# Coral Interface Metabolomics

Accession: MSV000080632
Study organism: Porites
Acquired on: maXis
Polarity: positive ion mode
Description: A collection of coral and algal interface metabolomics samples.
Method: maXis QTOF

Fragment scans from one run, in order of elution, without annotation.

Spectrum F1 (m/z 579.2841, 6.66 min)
81.0689 14
95.0864 17
119.0558 10
119.0927 13
164.9416 13
173.1338 11
184.1263 11
195.0100 13
195.1211 15
221.1306 11
230.9942 11
232.9943 11
239.2407 12
245.0778 12
251.9404 11
290.1378 13
301.1415 99
302.1435 24
314.2727 12
341.0516 12
344.2705 13
346.1764 11
347.2757 11
353.0226 12
353.2664 100
354.2730 46
355.2709 11
364.8059 11
373.2335 13
430.2698 12
445.2644 14
451.2223 11
452.2109 14
481.3001 12
489.2735 14
579.2787 16

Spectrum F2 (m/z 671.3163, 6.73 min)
69.0769 11
94.0720 10
109.1232 11
122.1094 13
147.1251 12
173.0159 12
203.0510 18
244.0952 12
247.1607 11
252.1673 12
265.0078 36
266.8612 11
283.0183 52
284.0228 16
328.1859 12
337.0953 17
339.0453 13
339.1478 12
357.0652 21
375.2505 11
389.3057 12
390.3098 11
392.3156 11
397.2437 16
424.7822 11
429.2955 18
433.3219 11
453.2636 11
471.2861 10
491.2536 32
492.2555 19
499.2162 11
509.2734 20
632.9767 11
634.3177 13
671.3148 100

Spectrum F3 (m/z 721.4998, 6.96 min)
157.9879 4
210.1553 3
223.1360 4
243.9647 3
303.1987 4
307.1818 4
313.2036 3
328.1858 4
342.1599 4
351.1236 3
353.0819 4
353.1230 4
355.1617 3
355.2253 56
356.2295 8
365.1700 4
367.1773 4
370.2627 4
371.2552 100
372.2160 4
372.2587 21
373.2522 4
375.2614 8
389.2651 78
390.2730 22
391.2689 4
404.2084 4
404.3043 4
405.2500 5
407.2113 4
412.2531 7
413.2587 4
430.3228 4
605.9301 4
655.3818 4
701.3245 4

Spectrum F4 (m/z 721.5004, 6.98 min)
46.0683 7
157.0199 9
164.0770 6
183.0605 7
194.0864 7
207.0631 6
221.1568 8
239.9450 7
244.1541 8
249.1931 8
280.0783 8
304.1929 7
311.1559 7
337.0934 6
342.3327 7
354.0425 7
355.2250 38
356.2271 16
364.0085 7
369.2382 7
371.2545 100
371.3026 6
372.2606 38
373.2586 7
375.2430 9
375.2841 7
387.2461 7
389.2670 40
390.1961 7
390.2672 20
391.2764 8
393.1270 12
426.2624 7
460.2776 7
497.2283 7
611.5801 9

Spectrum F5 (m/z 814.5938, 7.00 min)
107.9779 7
161.1315 7
182.0844 6
216.9233 7
276.2623 8
279.0878 5
294.3114 9
308.9926 5
312.3262 9
325.1713 5
337.1153 5
341.2559 6
349.2711 100
350.2772 17
355.2253 6
356.1588 6
363.2125 5
428.2634 6
445.2667 11
449.2491 7
464.1495 5
466.3286 21
466.3809 6
467.3382 22
481.2898 7
483.2455 7
488.3096 22
488.3498 7
489.3148 11
510.2910 12
538.2308 8
542.0839 6
614.2819 6
649.0156 7
656.3489 6
730.2062 5

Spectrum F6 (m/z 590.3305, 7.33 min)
104.0038 12
104.1073 34
105.1116 11
113.0473 11
127.0526 11
132.0869 8
134.0173 9
140.0723 10
146.9805 9
187.0237 13
232.0999 10
235.0925 9
237.0656 8
259.1311 9
311.0685 9
311.1982 13
348.8405 11
381.2562 9
384.2585 8
410.1331 10
414.9255 8
428.1979 9
435.1737 10
450.2556 9
463.2510 12
473.1957 9
473.2964 100
474.2988 29
475.3081 9
477.3212 9
489.2776 8
530.8595 10
532.3751 66
533.3781 14
560.2660 10
588.5443 9

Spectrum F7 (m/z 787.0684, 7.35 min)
104.1084 5
159.0065 6
231.1499 5
251.1425 4
289.1801 4
291.1711 5
322.2566 5
340.1333 5
343.3966 4
357.2516 5
360.2750 5
403.4894 4
425.2413 5
427.2646 5
439.2594 4
451.3190 4
473.2944 12
481.2639 5
485.2755 5
499.2652 5
510.3932 5
511.3957 4
511.4556 5
530.3502 4
532.3755 100
533.3742 30
534.3859 8
590.3567 4
620.8870 6
643.1215 5
666.2509 5
679.2282 5
726.2595 4
759.9781 6
784.0756 6
785.0778 5

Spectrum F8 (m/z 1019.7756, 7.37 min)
65.0757 7
104.1082 15
143.8428 4
284.9098 5
291.1171 4
354.8101 7
357.2819 5
361.2343 6
372.4542 5
415.1120 7
419.2534 5
457.6591 4
473.3054 5
482.5210 5
510.2025 4
510.3905 100
511.1548 5
511.3975 33
512.3931 10
515.4965 6
524.3850 5
532.3756 41
533.3809 12
534.3770 4
558.4656 6
575.4670 5
590.3205 6
613.4882 5
614.1053 5
658.3272 5
675.3022 4
716.4088 4
864.5475 5
961.6426 5
1017.6623 5
1019.7783 31

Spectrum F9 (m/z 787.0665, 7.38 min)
104.1061 30
168.0348 12
217.1227 19
247.0328 11
287.1320 13
294.2151 10
347.1982 22
393.3403 15
407.1877 12
413.3036 11
453.1836 16
457.2892 10
473.3006 17
475.0657 11
483.3160 12
486.2356 10
487.2405 14
510.3908 12
513.2783 11
517.3259 11
519.6027 14
532.3723 100
533.3760 26
533.4327 11
535.3715 13
543.2933 13
548.3508 12
590.4316 15
652.3271 15
664.2723 10
683.3588 11
750.4297 14
766.0461 12
784.5207 12
785.0449 13
785.3680 13

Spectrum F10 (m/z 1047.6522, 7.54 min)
136.0668 2
213.8548 2
286.9977 3
347.7911 3
353.0341 3
359.9438 2
372.7617 3
398.7168 2
399.2884 34
399.3417 3
399.3959 2
400.2951 9
415.2517 3
415.2867 2
416.2068 3
417.2984 100
417.8102 2
418.1306 3
418.1922 3
418.3020 20
418.3720 3
419.3025 3
422.2835 3
439.2808 4
513.3015 2
520.2697 3
532.3867 5
555.1921 3
595.2336 3
623.3029 2
653.3583 5
675.4012 2
677.3037 3
687.4919 2
871.2657 3
1002.5011 3

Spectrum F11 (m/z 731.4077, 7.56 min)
97.9913 8
230.0032 12
270.9624 8
307.9563 12
308.1412 11
311.0793 9
331.1315 13
335.1516 9
336.9882 11
337.1061 100
337.1632 9
338.1082 15
339.1007 9
340.1888 11
343.2240 9
357.7031 8
359.2523 14
363.3003 9
395.2471 9
395.2866 8
399.2861 53
400.2857 19
409.8880 9
413.2432 11
417.2928 31
418.3040 10
420.9119 9
421.2416 12
421.3035 11
439.2824 29
474.2951 13
487.2575 9
495.2719 9
505.7986 10
529.2994 9
711.2787 12

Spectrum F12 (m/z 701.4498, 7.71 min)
133.0893 14
155.0854 9
170.0478 11
205.0855 9
213.0439 15
217.0784 9
217.8993 11
218.1136 8
246.8700 9
249.0834 9
255.0352 13
266.9163 13
285.1141 11
289.9849 10
301.0252 9
306.7707 11
308.8074 10
329.8406 10
337.1068 38
349.2056 10
371.2462 9
373.2084 100
373.2635 9
373.9206 9
374.2157 13
375.2130 12
384.2815 10
385.2724 17
387.2722 10
403.2615 11
557.2909 8
559.3153 11
587.3723 9
662.5151 11
682.4695 10
699.4933 9

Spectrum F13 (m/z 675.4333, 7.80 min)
117.0709 10
119.0884 11
133.1447 12
138.9103 15
163.0986 12
164.9314 14
165.0182 15
191.8473 13
200.8803 15
231.0746 16
241.0336 11
262.1706 12
273.1230 16
293.2069 13
295.1064 17
305.1441 11
333.1639 12
337.1000 15
349.2116 100
350.2110 48
385.2649 11
389.1452 12
419.1682 10
423.2233 10
429.3015 11
464.4160 11
466.2298 10
514.3555 11
543.1871 12
597.4128 11
619.3781 12
638.3151 10
653.3336 12
660.5073 11
673.3050 12
673.4340 11

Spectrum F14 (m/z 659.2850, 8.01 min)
95.0135 11
95.0852 11
104.1111 11
136.1201 11
137.0657 11
138.0613 13
157.1040 16
179.1117 10
184.0868 11
191.1433 11
215.1416 12
227.0883 11
233.0280 14
243.2114 11
246.8614 10
249.8688 11
281.2679 11
325.1077 10
333.0081 15
334.2790 11
350.2794 12
362.0891 10
394.0855 12
404.2933 14
409.0918 11
431.2935 16
456.9880 12
487.0254 10
487.3237 11
490.4003 14
582.2352 16
583.2422 19
623.1541 11
639.3037 20
639.3372 17
659.2884 100

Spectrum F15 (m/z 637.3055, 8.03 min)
105.0731 9
110.0182 7
129.0707 8
133.1059 10
145.1837 7
159.0996 9
170.1132 9
175.1145 7
197.1313 10
239.0487 15
255.1694 7
286.9338 7
295.1139 7
296.1111 8
319.1248 9
337.0222 13
337.1038 11
347.2466 7
393.0907 36
394.1457 7
395.1566 9
413.3326 7
449.1353 11
464.4122 9
469.1171 13
470.1163 8
477.2441 7
505.2941 7
525.1843 24
526.1867 9
541.1696 9
541.5489 8
581.2411 100
582.2425 24
629.4474 10
637.3032 17

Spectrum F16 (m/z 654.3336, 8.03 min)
101.0293 15
107.9658 17
130.0708 17
131.9548 16
143.0883 24
146.0593 16
198.1234 22
209.0882 24
233.0220 15
249.1467 16
252.0765 17
261.1708 18
262.8763 16
309.2802 19
323.1645 16
336.2227 17
337.1062 45
339.1780 16
351.2257 29
369.3425 23
393.0918 37
417.3108 18
432.3016 20
447.3045 19
469.1173 26
499.2975 17
513.2901 15
526.1819 29
581.1375 20
581.2452 100
582.2442 67
583.2558 24
592.2536 15
637.3053 40
637.4573 16
638.3006 62

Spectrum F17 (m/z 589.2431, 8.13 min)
80.9490 7
123.0823 12
147.0384 8
147.0794 11
164.9262 7
176.0624 7
176.0862 9
191.0221 7
192.0372 11
210.0979 9
233.1247 8
259.1312 11
291.1183 10
301.1430 8
309.3181 10
314.2707 8
343.1759 9
383.3123 8
389.2351 8
398.1410 7
401.2513 8
403.2462 9
429.1159 10
442.2144 8
451.2475 10
477.3040 10
498.0625 9
504.3463 8
527.2065 10
529.2245 8
530.2344 9
533.2578 9
543.2284 10
562.2535 9
587.2350 8
589.2413 100

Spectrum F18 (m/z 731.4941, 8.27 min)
107.0833 8
162.0515 8
168.0811 9
174.2234 11
194.0367 13
199.1203 9
221.0772 9
223.0886 9
227.1299 7
240.9809 11
249.1618 12
268.8491 9
273.1458 7
291.1203 9
311.1526 10
337.1083 15
345.1450 8
347.1866 9
355.8778 8
360.8413 8
375.2175 8
377.2435 100
377.2944 10
378.2468 13
378.2927 13
379.2455 8
381.3338 8
401.3083 8
401.8700 9
403.2221 8
511.4018 9
559.3394 8
657.1034 7
685.4091 8
687.3239 8
729.4709 21

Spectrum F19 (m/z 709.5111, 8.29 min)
159.1170 11
181.0161 8
190.0591 13
191.9079 8
194.0867 10
202.0879 10
222.8899 8
247.1392 9
258.8210 9
285.2389 11
295.1126 8
296.1072 8
356.9552 8
363.1828 8
373.7137 8
375.2217 11
376.2119 8
377.2414 100
377.3011 10
378.2432 27
379.2432 9
384.3407 10
397.1740 10
400.2143 9
463.0375 8
463.2871 11
470.3593 9
475.3086 10
497.2980 9
532.3862 8
547.3320 9
572.9521 8
592.3752 9
609.3611 8
672.1448 8
692.4988 9

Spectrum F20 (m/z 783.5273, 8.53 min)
181.1579 7
191.0112 9
196.0163 7
219.0575 8
233.0248 6
244.8695 7
251.1775 9
254.9913 5
259.1506 7
270.2299 7
278.9257 7
289.2210 5
290.3411 5
293.1252 8
342.8227 7
348.9449 6
352.2986 6
377.2692 7
398.6809 8
400.3258 6
403.2596 100
404.2643 29
405.2660 11
423.0803 5
423.2929 6
424.3774 6
427.0228 7
465.3118 6
483.2159 6
523.3344 5
536.4303 5
537.3653 6
579.0016 9
630.0504 7
765.5992 6
779.4691 7

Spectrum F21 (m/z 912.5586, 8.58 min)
110.1078 10
167.8494 8
168.0323 9
175.0354 10
176.0441 13
184.0725 10
219.0692 12
219.0957 10
279.1648 14
331.0375 12
372.7366 10
381.3071 8
383.1687 9
391.3207 8
403.2535 10
432.7104 10
439.2059 11
439.7727 8
482.3206 14
500.2880 11
532.5331 10
558.8043 9
563.1405 13
610.2891 11
632.9777 9
657.0430 10
662.1739 8
685.0076 8
702.4317 11
823.3192 10
854.4951 10
869.5528 9
896.0000 10
901.3215 10
909.4261 12
912.5569 100

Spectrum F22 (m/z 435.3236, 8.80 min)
91.0562 68
111.0799 65
113.0009 49
137.0982 52
140.0796 73
150.1353 39
180.1000 41
186.9995 43
188.9618 55
214.2532 100
214.9404 54
222.0776 60
231.0807 76
242.2852 51
289.1704 53
299.1871 37
319.0713 32
323.1356 43
333.8210 46
366.2314 47
371.7758 41
375.1410 59
387.6605 36
388.2087 43
391.8518 61
433.3599 44

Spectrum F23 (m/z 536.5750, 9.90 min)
102.0947 15
110.9979 9
130.0771 10
130.1611 11
133.0985 12
162.0513 11
183.0970 10
184.8901 13
185.9214 11
188.9449 11
194.0891 12
194.1196 9
197.0804 9
198.8592 10
228.1373 12
235.0983 16
245.1613 13
245.9868 13
251.8862 14
253.0264 10
270.3175 15
272.9680 16
277.9630 15
281.2938 13
284.2960 10
285.3020 10
321.1902 10
343.6984 11
362.1977 12
386.3573 12
401.2202 14
403.2056 11
448.8893 14
501.2343 11
533.5737 10
536.5738 100

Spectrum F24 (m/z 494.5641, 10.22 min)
80.9472 5
99.0449 7
100.1140 7
117.0750 9
124.0346 9
124.0944 7
138.9266 7
162.9993 7
168.0424 8
176.0676 5
193.0605 8
203.0724 6
207.9080 8
216.9147 5
223.1213 7
223.9178 6
225.1092 6
242.2849 6
242.8453 5
243.2919 7
243.8469 6
259.1183 7
262.8724 6
263.1916 6
267.1277 8
270.3179 5
292.2339 5
305.1368 9
307.3249 6
308.1932 7
366.1754 5
371.1585 8
406.1573 7
409.2238 8
438.0023 8
494.5652 100

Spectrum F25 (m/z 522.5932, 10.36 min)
133.9918 10
140.0813 8
147.0089 7
155.0677 11
164.1046 7
175.0556 10
179.0629 8
191.1066 8
196.8707 9
204.9171 7
205.0908 9
220.9494 7
225.0279 10
228.9211 8
242.0583 12
253.0449 10
256.8314 10
263.1295 7
271.3147 7
283.1198 8
283.1998 8
291.0549 9
295.1592 8
321.2532 7
327.1306 7
334.2009 8
336.1771 7
337.1071 9
347.1410 7
355.9854 11
407.2062 9
481.4064 7
486.2292 8
520.5770 7
520.6888 8
522.5927 100

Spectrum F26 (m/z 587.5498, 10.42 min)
80.9544 13
87.9793 12
107.9668 13
131.1634 13
133.9855 12
139.1095 11
148.0212 12
152.0067 11
158.9590 12
193.0828 13
195.0961 13
196.8647 12
208.8931 13
209.1137 12
218.9132 13
226.9500 13
230.9447 15
233.0277 13
255.1817 14
259.0097 12
281.8447 15
293.0945 13
306.0788 13
312.0371 13
349.2010 15
354.8514 12
357.1430 12
359.8643 14
404.2569 13
413.2148 13
428.1736 13
430.1255 13
489.0362 12
529.2627 11
585.5875 13
587.5479 100

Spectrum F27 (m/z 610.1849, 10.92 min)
131.0112 12
147.0677 13
149.0422 34
167.0564 19
204.0572 13
207.0268 14
222.0827 16
223.0597 12
226.9479 18
239.0966 62
240.0937 19
257.1422 16
281.0504 34
283.2655 12
285.0099 39
287.0117 18
299.0679 35
299.7105 16
300.0663 20
301.0612 15
301.1093 12
309.3348 14
314.0990 12
345.9756 22
355.0687 100
356.0718 31
356.1372 14
357.0669 36
363.2064 13
367.0542 15
374.0798 13
379.1837 12
400.9923 22
415.0369 18
419.0006 14
489.0575 14

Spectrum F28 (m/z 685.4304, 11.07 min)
104.0155 5
110.0696 6
132.9857 6
133.0843 5
135.0499 6
180.1149 5
196.8619 9
198.8564 5
212.0839 6
218.0776 6
218.8209 5
218.9238 5
219.0150 5
226.9491 6
233.9256 5
245.9518 5
249.8861 5
256.8134 7
258.8196 5
286.9083 5
297.0779 5
297.1190 5
317.2009 5
323.0015 6
335.1461 5
343.2184 5
353.9364 5
430.7171 5
441.8695 5
494.1638 5
497.2703 11
551.3325 5
552.3273 7
553.3367 6
631.6195 5
685.4317 100

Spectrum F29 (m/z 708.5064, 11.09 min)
110.0718 9
129.0542 9
148.0955 12
177.0813 11
215.9986 11
226.9584 12
231.1582 10
233.0313 10
237.1137 10
241.7985 13
279.9745 12
288.9595 13
295.0056 12
329.8002 10
348.9560 10
374.7389 10
395.0714 10
399.7555 9
432.7043 9
439.2081 17
472.0791 9
491.8956 10
495.2624 53
496.2693 24
551.3251 58
552.3263 46
607.3314 10
607.3859 100
607.5051 12
608.3925 40
609.3984 13
611.4655 11
662.3806 9
663.4489 70
664.4579 30
665.4792 14

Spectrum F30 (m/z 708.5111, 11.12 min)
87.9773 7
147.0213 8
176.0727 7
208.9667 10
213.0178 7
215.0739 7
226.9499 8
268.1192 7
333.0071 7
339.7921 7
344.7754 7
354.2855 6
395.8352 7
401.1765 6
404.6879 9
420.9313 9
439.2023 10
440.3304 6
495.2656 34
496.2708 25
518.2343 7
539.0981 7
551.3275 100
552.3298 31
553.3826 7
557.1783 8
576.7877 7
607.3932 77
608.3948 28
609.3922 7
663.4547 77
664.0305 6
664.4515 25
665.4679 8
668.5716 8
708.5062 7

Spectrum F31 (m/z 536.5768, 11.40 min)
107.0525 15
107.0854 13
148.0090 14
158.9590 12
166.0924 17
173.0579 12
183.0597 17
184.8959 12
190.0535 15
200.8549 14
206.8931 21
206.9147 15
216.9227 32
226.9511 12
229.9518 17
233.0186 14
236.0904 11
255.0198 17
264.8552 11
268.9993 15
272.2662 12
281.2898 18
282.1852 14
282.2807 12
291.8773 12
299.3060 37
307.9317 12
316.9937 11
329.1547 13
337.1705 13
352.1566 15
399.1810 14
474.1088 13
533.1248 13
534.5348 11
536.5774 100

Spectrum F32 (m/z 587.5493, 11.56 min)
104.0082 19
137.0544 12
140.9070 12
147.0070 10
152.0072 13
173.0219 12
189.1208 12
196.8638 12
197.0730 10
198.8615 12
199.1210 13
209.0770 11
213.0131 10
213.9948 10
216.9243 10
218.9139 10
223.8859 13
226.9540 16
237.1308 14
267.1742 12
269.0817 12
281.8322 12
285.1256 12
297.0633 10
326.8454 12
327.1618 11
331.1650 11
335.3381 10
337.1031 25
342.0769 11
342.8678 10
345.2276 11
377.1042 10
527.3818 10
585.5555 10
587.5504 100

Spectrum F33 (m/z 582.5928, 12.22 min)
79.0556 13
115.1069 13
135.0022 24
167.9345 10
192.0292 17
196.0334 10
197.0838 10
216.9209 11
220.0089 13
226.9690 16
231.0687 12
238.2182 10
257.2502 10
278.9756 13
281.2919 23
281.8517 15
282.2801 100
283.2827 10
284.3032 10
288.1623 12
291.1276 10
299.3102 57
299.3591 14
300.3149 17
309.0738 13
309.3289 10
310.3051 11
339.1522 11
348.1916 10
386.2529 11
445.2508 10
525.2373 13
537.5349 17
537.6006 10
579.3511 10
579.4963 14

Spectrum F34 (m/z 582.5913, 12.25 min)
46.9358 13
66.0074 13
104.0159 10
155.9681 12
163.0002 12
174.1500 13
174.9983 13
176.0707 11
196.8640 11
202.0962 12
204.9975 11
206.8852 12
206.9431 10
207.0976 11
207.1319 11
233.0760 11
252.0380 10
253.9319 12
255.0513 13
257.0521 10
281.2934 35
282.2783 100
283.1642 10
283.2739 10
283.3065 12
287.0847 15
299.3023 76
300.3134 11
301.3602 13
311.3209 10
337.1008 10
421.2213 11
537.5308 15
537.5754 10
538.5294 14
579.4990 12

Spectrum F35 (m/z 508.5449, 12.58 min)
80.9489 10
87.9755 8
105.0707 8
120.9610 9
125.0884 11
151.0277 9
175.0272 9
177.0898 9
179.1352 10
181.1576 9
191.1016 11
200.1987 8
206.8880 8
209.0965 9
221.1037 9
223.8879 8
224.9599 9
231.0591 8
232.8939 8
250.1102 8
254.0490 9
254.8236 9
256.2595 22
257.2730 9
263.0915 9
265.2076 8
284.2968 18
284.7082 9
285.2921 8
285.3425 8
298.8599 9
390.0902 9
476.2314 10
496.9757 10
498.5058 10
508.5451 100

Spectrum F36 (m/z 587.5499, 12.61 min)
62.9952 17
133.1035 13
140.9014 14
158.9626 21
163.9629 19
174.9356 14
177.1114 14
184.8878 16
190.0319 17
195.9719 13
210.9953 17
212.0419 12
226.9509 16
231.9702 16
233.0269 12
239.1346 14
251.1273 13
256.8202 26
259.1092 13
271.1132 14
274.8768 15
286.9809 12
288.1405 16
291.1481 13
312.9828 12
321.1592 13
322.1289 12
386.9605 16
394.8128 19
426.9821 13
459.1366 13
459.3209 22
460.3965 16
473.0453 13
569.3802 16
587.5479 100

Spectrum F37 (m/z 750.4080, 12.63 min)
80.9456 7
133.0830 9
133.9789 9
158.9644 12
206.8924 10
216.9183 7
227.9551 9
233.0327 11
260.9558 8
265.8497 10
286.9071 9
315.9618 8
322.8360 9
346.0810 10
352.8964 11
366.9323 8
367.1607 9
377.9266 8
399.7580 7
440.7286 9
441.8143 8
481.8239 8
506.3719 12
510.5563 22
519.3774 9
538.7957 8
545.9343 8
627.7135 9
632.9538 9
693.3420 8
709.3811 100
710.3870 48
711.3774 80
712.3853 19
716.5170 8
750.4092 10

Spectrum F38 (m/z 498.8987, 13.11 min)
90.9744 8
133.0823 8
134.0932 10
147.0163 9
158.9641 55
165.0763 14
175.9511 11
177.9555 9
179.9659 9
182.9919 9
190.9226 7
192.9440 7
201.8753 10
213.0900 8
216.9260 9
223.1712 9
226.9519 100
235.9125 10
247.2071 11
258.0595 10
273.9604 11
283.1836 10
284.1779 8
294.9399 6
327.0625 8
346.9745 12
362.9277 11
365.0781 12
371.3988 8
372.1580 7
415.2484 8
434.0412 9
442.1294 7
463.3310 9
464.1315 10
497.3337 16
